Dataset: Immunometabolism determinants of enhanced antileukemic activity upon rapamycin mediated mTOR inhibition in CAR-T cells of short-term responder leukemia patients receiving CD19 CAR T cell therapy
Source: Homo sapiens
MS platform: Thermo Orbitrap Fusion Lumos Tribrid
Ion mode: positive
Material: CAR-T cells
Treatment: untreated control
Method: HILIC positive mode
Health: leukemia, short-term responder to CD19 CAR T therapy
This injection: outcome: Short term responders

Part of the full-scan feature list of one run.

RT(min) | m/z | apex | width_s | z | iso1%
0.05 | 555.8891 | 1.5e6 | 1 | - | -
0.05 | 118.0863 | 1.4e6 | 1 | - | -
0.05 | 721.5060 | 4.8e5 | 4 | - | -
0.05 | 250.9878 | 4.7e5 | 1 | - | -
0.05 | 329.0052 | 4.3e5 | 2 | - | -
0.05 | 149.0234 | 4.2e5 | 1 | - | -
0.05 | 327.0082 | 4.0e5 | 2 | - | -
0.05 | 136.0216 | 4.0e5 | 6 | - | -
0.05 | 89.0345 | 3.4e5 | 3 | - | -
0.05 | 118.1227 | 3.4e5 | 19 | - | -
0.05 | 107.9668 | 3.3e5 | 2 | - | -
0.05 | 345.2456 | 2.9e5 | 1 | - | -
0.05 | 137.0457 | 2.9e5 | 2 | - | -
0.05 | 137.0651 | 2.7e5 | 2 | - | -
0.05 | 152.0567 | 2.3e5 | 3 | - | -
0.05 | 116.0818 | 2.2e5 | 2 | - | -
0.05 | 104.1070 | 2.0e5 | 3 | - | -
0.05 | 198.1854 | 1.9e5 | 7 | - | -
0.05 | 115.0502 | 1.9e5 | 7 | - | -
0.05 | 152.0473 | 1.7e5 | 4 | - | -
0.05 | 147.1128 | 1.7e5 | 3 | - | -
0.05 | 391.2842 | 1.6e5 | 2 | - | -
0.05 | 114.0662 | 1.4e5 | 4 | - | -
0.05 | 116.0706 | 1.3e5 | 4 | - | -
0.05 | 100.0393 | 1.3e5 | 5 | - | -
0.06 | 162.9070 | 1.2e6 | 3 | - | -
0.06 | 130.1590 | 1.0e6 | 2 | - | -
0.06 | 102.0913 | 6.3e5 | 3 | - | -
0.06 | 228.1960 | 5.9e5 | 54 | 1 | 13
0.06 | 157.9746 | 5.5e5 | 11 | - | -
0.06 | 311.1855 | 5.2e5 | 7 | - | -
0.06 | 163.1329 | 4.0e5 | 4 | - | -
0.06 | 276.1958 | 3.8e5 | 17 | 1 | 23
0.06 | 159.9700 | 2.9e5 | 9 | - | -
0.06 | 336.3262 | 2.8e5 | 9 | - | -
0.06 | 272.2040 | 2.8e5 | 3 | - | -
0.06 | 297.0826 | 2.7e5 | 4 | - | -
0.06 | 126.0219 | 2.7e5 | 2 | - | -
0.06 | 158.1539 | 2.6e5 | 17 | - | -
0.06 | 88.0757 | 2.5e5 | 19 | - | -
0.06 | 214.9876 | 2.3e5 | 13 | - | -
0.06 | 310.2355 | 2.1e5 | 3 | - | -
0.06 | 126.1365 | 2.1e5 | 6 | - | -
0.06 | 175.9853 | 1.8e5 | 9 | - | -
0.06 | 107.0855 | 1.8e5 | 30 | - | -
0.06 | 337.1048 | 1.7e5 | 4 | - | -
0.06 | 290.2149 | 1.6e5 | 5 | - | -
0.06 | 256.2636 | 1.5e5 | 4 | - | -
0.06 | 81.0699 | 1.5e5 | 56 | - | -
0.06 | 333.1674 | 1.5e5 | 5 | - | -
0.06 | 86.0964 | 1.5e5 | 10 | - | -
0.06 | 80.1310 | 1.5e5 | 3 | - | -
0.06 | 194.1176 | 1.3e5 | 6 | - | -
0.06 | 141.0910 | 1.3e5 | 4 | - | -
0.06 | 279.1583 | 1.3e5 | 4 | - | -
0.06 | 371.3155 | 1.2e5 | 4 | - | -
0.07 | 647.4583 | 1.5e6 | 11 | 1 | 54
0.07 | 271.0143 | 8.1e5 | 54 | 1 | 22
0.07 | 103.1310 | 6.1e5 | 3 | - | -
0.07 | 158.0125 | 5.5e5 | 11 | - | -
0.07 | 300.9886 | 5.3e5 | 11 | 1 | 19
0.07 | 148.0604 | 2.8e5 | 13 | - | -
0.07 | 708.5104 | 2.4e5 | 7 | 1 | 64
0.07 | 342.9989 | 2.0e5 | 8 | - | -
0.07 | 257.9939 | 1.8e5 | 5 | - | -
0.07 | 169.0859 | 1.8e5 | 6 | - | -
0.07 | 183.1016 | 1.5e5 | 10 | - | -
0.07 | 230.1753 | 1.5e5 | 11 | - | -
0.07 | 318.1913 | 1.5e5 | 6 | - | -
0.07 | 125.0597 | 1.3e5 | 5 | - | -
0.07 | 100.1121 | 1.3e5 | 54 | - | -
0.07 | 89.0597 | 1.2e5 | 10 | - | -
0.07 | 209.1172 | 1.2e5 | 7 | - | -
0.08 | 121.9661 | 4.7e5 | 2 | - | -
0.08 | 396.9789 | 3.3e5 | 14 | 1 | 29
0.08 | 155.9743 | 2.1e5 | 11 | - | -
0.08 | 84.0444 | 1.2e5 | 14 | - | -
0.09 | 281.9939 | 1.1e6 | 12 | 1 | 15
0.09 | 355.9523 | 2.3e5 | 13 | - | -
0.09 | 240.9674 | 2.2e5 | 10 | - | -
0.09 | 96.0444 | 1.2e5 | 13 | - | -
0.10 | 311.9682 | 5.8e5 | 12 | - | -
0.10 | 165.9829 | 4.0e5 | 18 | - | -
0.10 | 97.0648 | 3.3e5 | 14 | - | -
0.10 | 258.9780 | 2.5e5 | 9 | - | -
0.10 | 426.9531 | 2.0e5 | 9 | - | -
0.10 | 130.0863 | 1.9e5 | 7 | - | -
0.10 | 348.0703 | 1.8e5 | 12 | - | -
0.10 | 373.9630 | 1.7e5 | 16 | - | -
0.10 | 202.9942 | 1.6e5 | 14 | - | -
0.11 | 81.0447 | 5.8e5 | 6 | - | -
0.11 | 139.9879 | 4.5e5 | 13 | - | -
0.11 | 154.9774 | 2.4e5 | 12 | - | -
0.11 | 280.9537 | 1.5e5 | 12 | - | -
0.11 | 333.9729 | 1.3e5 | 17 | - | -
0.12 | 207.1240 | 4.7e5 | 58 | - | -
0.12 | 168.9825 | 3.0e5 | 54 | - | -
0.12 | 232.9982 | 2.6e5 | 54 | - | -
0.12 | 197.0008 | 1.6e5 | 9 | - | -
0.12 | 184.0733 | 1.4e5 | 9 | - | -
0.13 | 106.0862 | 3.5e5 | 56 | - | -
0.13 | 141.9834 | 2.2e5 | 11 | - | -
0.13 | 329.1574 | 1.5e5 | 20 | - | -
0.13 | 175.1190 | 1.3e5 | 15 | - | -
0.15 | 92.0369 | 3.8e5 | 58 | - | -
0.15 | 238.9434 | 1.3e5 | 8 | - | -
0.16 | 165.0509 | 5.3e5 | 14 | - | -
0.16 | 98.9842 | 3.5e5 | 12 | - | -
0.16 | 200.0230 | 3.1e5 | 11 | - | -
0.16 | 196.0039 | 2.4e5 | 11 | - | -
0.16 | 154.0050 | 1.4e5 | 11 | - | -
0.16 | 204.9947 | 1.4e5 | 12 | - | -
0.16 | 394.3528 | 1.3e5 | 11 | - | -
0.16 | 142.0350 | 1.3e5 | 15 | - | -
0.17 | 183.0616 | 2.5e5 | 13 | - | -
0.17 | 122.0812 | 1.3e5 | 54 | - | -
0.18 | 242.9827 | 1.4e5 | 9 | - | -
0.19 | 103.1311 | 7.9e5 | 6 | - | -
0.20 | 210.0091 | 5.0e5 | 54 | - | -
0.20 | 97.0396 | 2.6e5 | 54 | - | -
0.20 | 199.9990 | 1.4e5 | 13 | - | -
0.20 | 126.9720 | 1.3e5 | 52 | - | -
0.21 | 185.9587 | 3.8e5 | 34 | - | -
0.22 | 144.9751 | 2.2e5 | 12 | - | -
0.23 | 81.0447 | 7.2e5 | 22 | - | -
0.27 | 121.9662 | 1.3e6 | 11 | - | -
0.27 | 123.9644 | 5.6e5 | 12 | - | -
0.27 | 179.0353 | 3.4e5 | 57 | - | -
0.27 | 290.1602 | 1.7e5 | 57 | - | -
0.27 | 164.0069 | 1.3e5 | 6 | - | -
0.32 | 117.1022 | 1.3e5 | 20 | - | -
0.33 | 103.1310 | 7.6e5 | 10 | - | -
0.33 | 247.0939 | 6.0e5 | 52 | - | -
0.33 | 111.0553 | 1.6e5 | 53 | - | -
0.33 | 137.0710 | 1.4e5 | 45 | - | -
0.36 | 218.1541 | 1.4e5 | 41 | - | -
0.38 | 179.1068 | 1.3e5 | 55 | - | -
0.41 | 121.9662 | 1.4e6 | 9 | - | -
0.41 | 139.1230 | 6.4e5 | 23 | - | -
0.41 | 187.9569 | 1.7e5 | 31 | - | -
0.41 | 146.9732 | 1.3e5 | 11 | - | -
0.43 | 136.0618 | 1.4e6 | 6 | - | -
0.43 | 230.0041 | 2.3e5 | 53 | - | -
0.43 | 198.1489 | 2.1e5 | 58 | - | -
0.44 | 144.9754 | 2.7e5 | 16 | - | -
0.44 | 102.1304 | 1.9e5 | 10 | - | -
0.44 | 424.3634 | 1.4e5 | 48 | - | -
0.44 | 334.1861 | 1.2e5 | 54 | - | -
0.44 | 107.0604 | 1.2e5 | 55 | - | -
0.45 | 408.2227 | 1.3e5 | 3 | - | -
0.45 | 193.1223 | 1.3e5 | 25 | - | -
0.45 | 138.0662 | 1.2e5 | 33 | - | -
0.46 | 148.0968 | 5.9e5 | 30 | - | -
0.46 | 220.1697 | 1.8e5 | 46 | - | -
0.47 | 268.9234 | 2.9e5 | 41 | - | -
0.48 | 121.9662 | 1.4e6 | 3 | - | -
0.48 | 103.9554 | 1.3e6 | 24 | - | -
0.48 | 123.9644 | 6.2e5 | 20 | - | -
0.48 | 105.9536 | 6.1e5 | 28 | - | -
0.48 | 142.1227 | 1.4e5 | 35 | - | -
0.48 | 496.4204 | 1.2e5 | 33 | - | -
0.48 | 272.0157 | 1.2e5 | 19 | - | -
0.51 | 254.0241 | 1.8e5 | 45 | - | -
0.51 | 178.1227 | 1.2e5 | 29 | - | -
0.52 | 208.1696 | 3.0e5 | 57 | - | -
0.52 | 191.1543 | 1.6e5 | 57 | - | -
0.53 | 121.9661 | 1.2e6 | 2 | - | -
0.53 | 81.0447 | 7.5e5 | 10 | - | -
0.53 | 138.0914 | 5.3e5 | 30 | - | -
0.54 | 156.1131 | 5.6e5 | 54 | - | -
0.54 | 227.0094 | 1.4e5 | 45 | - | -
0.55 | 100.0757 | 6.8e5 | 3 | - | -
0.55 | 203.2199 | 1.3e5 | 30 | - | -
0.56 | 228.0198 | 6.3e5 | 55 | - | -
0.56 | 102.1313 | 1.7e5 | 19 | - | -
0.58 | 148.0968 | 6.3e5 | 26 | - | -
0.58 | 209.1536 | 1.5e5 | 42 | - | -
0.58 | 139.0754 | 1.5e5 | 41 | - | -
0.59 | 100.0757 | 7.1e5 | 4 | - | -
0.59 | 432.2382 | 1.3e5 | 36 | - | -
0.60 | 531.4072 | 1.4e5 | 43 | - | -
0.61 | 144.9750 | 2.1e5 | 7 | - | -
0.62 | 152.0706 | 1.4e5 | 46 | - | -
0.63 | 195.1379 | 1.2e5 | 55 | - | -
0.65 | 121.9662 | 1.0e6 | 5 | - | -
0.65 | 100.0757 | 8.0e5 | 8 | - | -
0.65 | 352.3209 | 2.6e5 | 55 | - | -
0.65 | 102.1315 | 1.4e5 | 8 | - | -
0.66 | 103.1312 | 8.4e5 | 3 | - | -
0.66 | 250.0253 | 6.1e5 | 53 | 1 | 12
0.66 | 294.2065 | 3.9e5 | 56 | - | -
0.66 | 254.0179 | 3.1e5 | 53 | - | -
0.66 | 310.9185 | 2.5e5 | 42 | - | -
0.66 | 170.1176 | 2.4e5 | 56 | - | -
0.66 | 330.2639 | 2.0e5 | 43 | - | -
0.66 | 551.6316 | 1.9e5 | 42 | - | -
0.66 | 163.1328 | 1.2e5 | 6 | - | -
0.67 | 166.0975 | 7.9e5 | 56 | - | -
0.67 | 208.9986 | 2.4e5 | 53 | - | -
0.68 | 226.1803 | 3.7e5 | 56 | - | -
